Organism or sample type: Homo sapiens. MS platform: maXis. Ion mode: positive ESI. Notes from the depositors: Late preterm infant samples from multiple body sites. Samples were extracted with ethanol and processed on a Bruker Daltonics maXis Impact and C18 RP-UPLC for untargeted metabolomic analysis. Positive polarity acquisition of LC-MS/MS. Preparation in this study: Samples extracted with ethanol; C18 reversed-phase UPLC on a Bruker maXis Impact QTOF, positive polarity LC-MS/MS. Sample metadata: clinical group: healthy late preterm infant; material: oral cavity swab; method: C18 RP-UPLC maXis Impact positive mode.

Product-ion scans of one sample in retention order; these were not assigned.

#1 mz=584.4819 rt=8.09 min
133.087 (100%)
89.062 (69%)
177.115 (55%)
558.021 (17%)
371.235 (14%)
197.230 (14%)
567.458 (13%)
134.088 (12%)
365.143 (11%)
285.280 (10%)
582.408 (10%)
484.374 (9%)
97.104 (9%)
581.413 (8%)
239.153 (8%)
581.307 (8%)
584.476 (8%)
189.112 (8%)
221.135 (7%)
329.310 (7%)
267.163 (7%)
117.092 (7%)
163.080 (7%)
568.452 (6%)
85.104 (6%)
261.111 (6%)
99.119 (6%)
421.357 (6%)

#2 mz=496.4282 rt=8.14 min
494.574 (100%)
493.338 (83%)
441.217 (77%)
494.337 (64%)
89.061 (51%)
133.088 (47%)
365.193 (40%)
385.150 (34%)
277.211 (26%)
429.338 (26%)
177.112 (26%)
283.177 (23%)
149.135 (22%)
479.400 (20%)
109.103 (20%)
366.199 (19%)
85.102 (19%)
443.359 (18%)
95.085 (16%)
71.088 (15%)
442.223 (14%)
275.205 (12%)
165.093 (12%)
439.191 (12%)
215.144 (12%)
187.144 (11%)
93.073 (11%)
117.091 (11%)

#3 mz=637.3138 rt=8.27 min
581.251 (100%)
637.314 (44%)
582.254 (33%)
393.091 (29%)
525.187 (28%)
337.027 (20%)
526.191 (8%)
583.256 (6%)
147.118 (5%)
394.094 (5%)
469.124 (5%)
239.049 (4%)
338.030 (2%)
527.192 (2%)
295.113 (2%)
325.202 (2%)
337.107 (1%)
470.125 (1%)
449.155 (1%)
189.165 (1%)

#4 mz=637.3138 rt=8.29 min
581.251 (100%)
637.314 (38%)
393.091 (37%)
582.253 (32%)
525.187 (32%)
337.027 (27%)
526.191 (9%)
147.118 (8%)
394.094 (6%)
469.123 (6%)
583.256 (6%)
239.048 (4%)
338.032 (4%)
295.113 (2%)
189.166 (2%)
527.189 (1%)
449.154 (1%)
325.202 (1%)
470.127 (1%)
83.052 (1%)

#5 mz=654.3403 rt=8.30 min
337.108 (100%)
581.251 (41%)
637.314 (37%)
338.112 (25%)
582.253 (13%)
638.317 (13%)
393.091 (8%)
525.188 (7%)
651.447 (5%)
339.112 (4%)
337.026 (4%)
526.190 (4%)
652.437 (3%)
639.327 (3%)
583.257 (2%)
283.268 (2%)
469.123 (2%)
394.096 (1%)
215.132 (1%)
133.086 (1%)
338.025 (1%)
581.127 (1%)

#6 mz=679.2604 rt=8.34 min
365.140 (100%)
337.109 (52%)
366.144 (26%)
676.477 (22%)
581.245 (10%)
338.111 (9%)
677.483 (9%)
637.317 (8%)
675.471 (7%)
582.252 (4%)
638.317 (4%)
677.435 (3%)
393.090 (2%)
525.186 (2%)
367.142 (2%)
337.024 (2%)
339.108 (1%)
215.128 (1%)
639.321 (1%)
583.253 (1%)

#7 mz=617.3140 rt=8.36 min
617.314 (100%)
540.012 (75%)
315.101 (33%)
477.993 (26%)
269.139 (25%)
558.023 (23%)
259.036 (14%)
455.995 (13%)
475.999 (13%)
561.249 (12%)
179.069 (12%)
413.981 (10%)
393.975 (10%)
389.175 (10%)
331.956 (8%)
415.977 (8%)
615.439 (7%)
275.033 (7%)
614.437 (7%)
543.239 (7%)
331.094 (6%)
333.109 (6%)
167.070 (6%)
613.926 (5%)
351.965 (4%)
487.177 (4%)
177.031 (4%)
515.248 (4%)

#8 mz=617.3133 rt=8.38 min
617.314 (100%)
540.011 (63%)
315.099 (31%)
477.994 (22%)
558.023 (21%)
269.138 (21%)
389.174 (15%)
475.999 (15%)
259.036 (14%)
393.975 (12%)
179.069 (12%)
561.251 (12%)
455.992 (10%)
413.982 (10%)
275.030 (9%)
415.977 (8%)
614.437 (7%)
615.432 (7%)
543.239 (6%)
331.957 (6%)
331.097 (6%)
515.247 (5%)
333.110 (5%)
351.964 (5%)
177.028 (5%)
167.069 (4%)
289.948 (4%)
487.178 (4%)

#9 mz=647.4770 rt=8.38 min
647.477 (100%)
337.108 (88%)
338.113 (9%)
645.445 (5%)
645.347 (3%)
281.136 (2%)
644.439 (2%)
149.060 (1%)
250.118 (1%)
519.269 (1%)
351.228 (1%)
337.025 (1%)
251.127 (1%)
221.118 (1%)
89.062 (1%)
195.098 (1%)

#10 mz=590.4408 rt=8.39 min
587.419 (100%)
588.422 (50%)
117.091 (11%)
180.992 (10%)
87.045 (8%)
175.134 (8%)
157.121 (7%)
99.009 (6%)
99.083 (5%)
411.363 (5%)
115.077 (4%)
152.997 (4%)
215.130 (4%)
209.058 (3%)
277.224 (3%)
412.373 (3%)
108.086 (3%)
199.001 (3%)
317.182 (3%)
587.293 (3%)
587.897 (2%)
107.087 (2%)
331.224 (2%)
397.223 (2%)
121.103 (2%)
533.260 (2%)
137.108 (2%)
193.125 (2%)

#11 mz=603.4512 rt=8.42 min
603.451 (100%)
601.320 (25%)
315.101 (9%)
545.254 (6%)
527.244 (4%)
499.245 (4%)
259.034 (3%)
447.295 (3%)
427.366 (3%)
471.175 (3%)
179.068 (2%)
365.142 (2%)
601.419 (2%)
389.253 (2%)
117.092 (2%)
505.334 (2%)
313.201 (2%)
316.105 (1%)
546.258 (1%)
443.185 (1%)
366.144 (1%)
500.246 (1%)
261.111 (1%)
601.224 (1%)
563.377 (1%)
501.267 (1%)
411.367 (1%)
255.162 (1%)

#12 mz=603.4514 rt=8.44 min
603.453 (100%)
601.320 (36%)
527.242 (14%)
315.097 (13%)
499.247 (13%)
365.140 (6%)
545.257 (4%)
179.069 (4%)
259.038 (4%)
500.256 (4%)
501.267 (4%)
601.451 (4%)
115.075 (4%)
601.416 (4%)
471.182 (3%)
443.189 (3%)
447.302 (3%)
89.063 (3%)
117.091 (3%)
563.379 (3%)
313.197 (2%)
175.131 (2%)
316.107 (2%)
333.199 (2%)
409.223 (2%)
600.456 (2%)
528.250 (2%)
389.262 (2%)

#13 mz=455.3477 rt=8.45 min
437.345 (100%)
453.340 (56%)
438.350 (51%)
121.103 (40%)
149.134 (34%)
135.117 (24%)
123.116 (24%)
95.087 (22%)
452.328 (20%)
419.335 (20%)
435.333 (19%)
407.332 (18%)
191.180 (18%)
255.214 (17%)
109.102 (14%)
137.132 (14%)
408.345 (14%)
107.087 (13%)
119.084 (12%)
231.136 (11%)
269.231 (11%)
257.193 (11%)
439.352 (11%)
299.201 (10%)
325.299 (10%)
251.059 (10%)
163.151 (9%)
147.118 (9%)

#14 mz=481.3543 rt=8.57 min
481.355 (100%)
478.342 (7%)
479.339 (5%)
125.099 (2%)
189.113 (2%)
180.992 (2%)
161.132 (2%)
191.178 (2%)
479.263 (2%)

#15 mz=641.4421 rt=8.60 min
641.443 (100%)
325.203 (11%)
337.109 (7%)
117.092 (4%)
305.159 (4%)
389.255 (3%)
639.459 (3%)
326.206 (2%)
638.437 (2%)
447.295 (2%)
338.108 (2%)
175.134 (2%)
639.899 (1%)
227.127 (1%)
133.091 (1%)
371.241 (1%)
313.199 (1%)
621.419 (1%)
297.283 (1%)
425.348 (1%)
365.348 (1%)
638.933 (1%)
283.267 (1%)
638.507 (1%)
189.114 (1%)
175.108 (1%)
109.102 (1%)
140.067 (1%)

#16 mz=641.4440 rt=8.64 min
641.443 (100%)
325.203 (12%)
337.106 (9%)
305.160 (6%)
639.452 (4%)
638.440 (3%)
326.203 (3%)
338.109 (3%)
157.122 (3%)
371.238 (2%)
447.303 (2%)
175.134 (2%)
389.251 (2%)
133.087 (2%)
303.147 (2%)
563.383 (2%)
313.197 (1%)
233.178 (1%)
186.129 (1%)
97.104 (1%)
505.333 (1%)
117.093 (1%)
425.344 (1%)
298.283 (1%)
297.271 (1%)

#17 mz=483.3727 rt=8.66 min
481.353 (100%)
480.566 (39%)
481.559 (32%)
445.319 (28%)
161.133 (17%)
219.147 (17%)
311.257 (16%)

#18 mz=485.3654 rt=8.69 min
485.366 (100%)
483.367 (12%)
483.331 (5%)
167.108 (4%)
105.035 (3%)

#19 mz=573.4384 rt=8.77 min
573.439 (100%)
571.412 (4%)
337.107 (3%)
365.139 (2%)
149.061 (1%)
199.138 (1%)
411.374 (1%)
570.446 (1%)
237.007 (1%)
570.326 (1%)
261.114 (1%)
256.259 (1%)
133.083 (1%)

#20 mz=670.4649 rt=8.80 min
670.465 (100%)
667.522 (8%)
668.521 (5%)
365.139 (3%)
117.091 (3%)
389.250 (2%)
175.134 (2%)
325.200 (2%)
563.378 (2%)
505.335 (2%)
407.209 (1%)
668.467 (1%)
233.178 (1%)
371.238 (1%)
667.402 (1%)
337.108 (1%)
366.148 (1%)
447.297 (1%)
561.373 (1%)
621.428 (1%)
186.123 (1%)
331.208 (1%)
668.394 (1%)
255.158 (1%)
506.347 (1%)
622.429 (1%)
326.216 (1%)
99.080 (1%)

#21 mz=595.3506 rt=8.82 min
595.352 (100%)
593.336 (14%)
539.289 (11%)
199.135 (4%)
593.411 (4%)
537.278 (3%)
465.210 (3%)
592.401 (2%)
261.132 (2%)
109.100 (1%)
538.279 (1%)
483.232 (1%)
493.283 (1%)
466.216 (1%)
95.086 (1%)
279.233 (1%)
157.125 (1%)
540.289 (1%)
441.322 (1%)
123.116 (1%)
121.105 (1%)
145.103 (1%)
521.276 (1%)
257.029 (1%)
111.081 (1%)
365.345 (1%)
423.365 (1%)

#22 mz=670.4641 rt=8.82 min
670.464 (100%)
407.208 (7%)
667.520 (6%)
668.524 (4%)
117.092 (4%)
447.299 (3%)
365.139 (3%)
389.255 (3%)
667.451 (2%)
621.424 (2%)
505.334 (2%)
175.134 (2%)
233.174 (1%)
325.200 (1%)
617.316 (1%)
563.382 (1%)
278.995 (1%)
313.202 (1%)
371.251 (1%)
186.124 (1%)
425.342 (1%)
543.241 (1%)
157.124 (1%)
331.209 (1%)
448.306 (1%)
408.213 (1%)
668.404 (1%)
157.104 (1%)

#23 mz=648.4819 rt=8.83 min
337.107 (100%)
338.110 (16%)
278.992 (11%)
117.092 (9%)
175.134 (7%)
645.487 (7%)
108.087 (7%)
87.044 (6%)
115.077 (5%)
157.124 (4%)
233.177 (4%)
646.495 (3%)
99.082 (3%)
335.055 (3%)
251.000 (2%)
207.006 (2%)
133.086 (2%)
184.073 (2%)
646.430 (2%)
297.007 (2%)
232.986 (2%)
339.113 (2%)
137.107 (2%)
645.384 (1%)
353.064 (1%)
234.179 (1%)
204.989 (1%)
309.226 (1%)

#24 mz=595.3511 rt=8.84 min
593.336 (100%)
595.351 (87%)
537.274 (23%)
593.397 (13%)
199.134 (11%)
539.286 (10%)
592.398 (7%)
261.133 (6%)
279.236 (6%)
538.278 (5%)
481.211 (5%)
463.199 (5%)
519.253 (3%)
121.103 (3%)
491.258 (3%)
95.086 (3%)
493.280 (3%)
537.223 (3%)
391.215 (3%)
593.258 (3%)
540.287 (3%)
121.068 (3%)
483.217 (2%)
173.132 (2%)
157.122 (2%)
167.108 (2%)
465.205 (2%)
141.124 (2%)

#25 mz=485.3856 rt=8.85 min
485.385 (100%)
483.350 (12%)
466.388 (8%)
209.120 (5%)
123.119 (3%)

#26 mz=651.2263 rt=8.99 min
337.107 (100%)
338.110 (18%)
311.295 (4%)
339.115 (3%)
649.459 (2%)
648.448 (1%)
87.045 (1%)

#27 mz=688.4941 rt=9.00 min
117.092 (100%)
175.133 (68%)
686.459 (68%)
389.252 (64%)
505.340 (56%)
447.296 (55%)
563.380 (44%)
621.422 (44%)
233.177 (43%)
686.961 (41%)
313.202 (40%)
679.467 (31%)
115.076 (30%)
157.107 (28%)
685.488 (26%)
331.209 (24%)
688.495 (20%)
448.295 (20%)
564.380 (18%)
99.082 (18%)
680.471 (17%)
209.080 (14%)
108.087 (14%)
622.423 (14%)
186.124 (13%)
429.286 (13%)
291.216 (13%)
506.339 (12%)

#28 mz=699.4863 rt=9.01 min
699.484 (100%)
117.092 (4%)
447.298 (4%)
175.133 (3%)
505.339 (2%)
389.256 (2%)
621.425 (2%)
697.464 (2%)
311.298 (2%)
563.380 (2%)
696.479 (2%)
99.081 (2%)
186.124 (2%)
697.509 (2%)
679.467 (1%)
233.176 (1%)
157.104 (1%)
331.212 (1%)
401.234 (1%)
313.198 (1%)
448.300 (1%)
349.184 (1%)
133.087 (1%)
622.422 (1%)
371.242 (1%)
255.157 (1%)
697.979 (1%)
680.468 (1%)

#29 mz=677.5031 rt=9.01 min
365.138 (100%)
337.106 (51%)
366.139 (23%)
117.091 (12%)
108.087 (11%)
175.133 (8%)
87.046 (7%)
338.112 (6%)
233.175 (6%)
115.076 (6%)
157.123 (5%)
137.107 (4%)
675.462 (4%)
99.081 (3%)
675.956 (3%)
674.448 (2%)
133.085 (2%)
166.125 (2%)
367.275 (2%)
309.227 (2%)
675.385 (2%)
101.096 (2%)
367.142 (1%)
339.114 (1%)
291.221 (1%)
349.258 (1%)
101.062 (1%)
674.940 (1%)

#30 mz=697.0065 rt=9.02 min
693.463 (100%)
117.092 (98%)
695.478 (93%)
505.338 (85%)
389.253 (78%)
175.134 (77%)
694.459 (68%)
233.177 (60%)
447.296 (58%)
563.378 (49%)
331.211 (36%)
621.426 (36%)
506.356 (35%)
679.462 (34%)
186.124 (33%)
695.403 (31%)
115.077 (30%)
622.425 (28%)
87.046 (28%)
157.103 (26%)
313.198 (26%)
157.122 (25%)
99.081 (23%)
215.140 (21%)
337.110 (21%)
564.387 (21%)
311.299 (20%)
108.087 (17%)
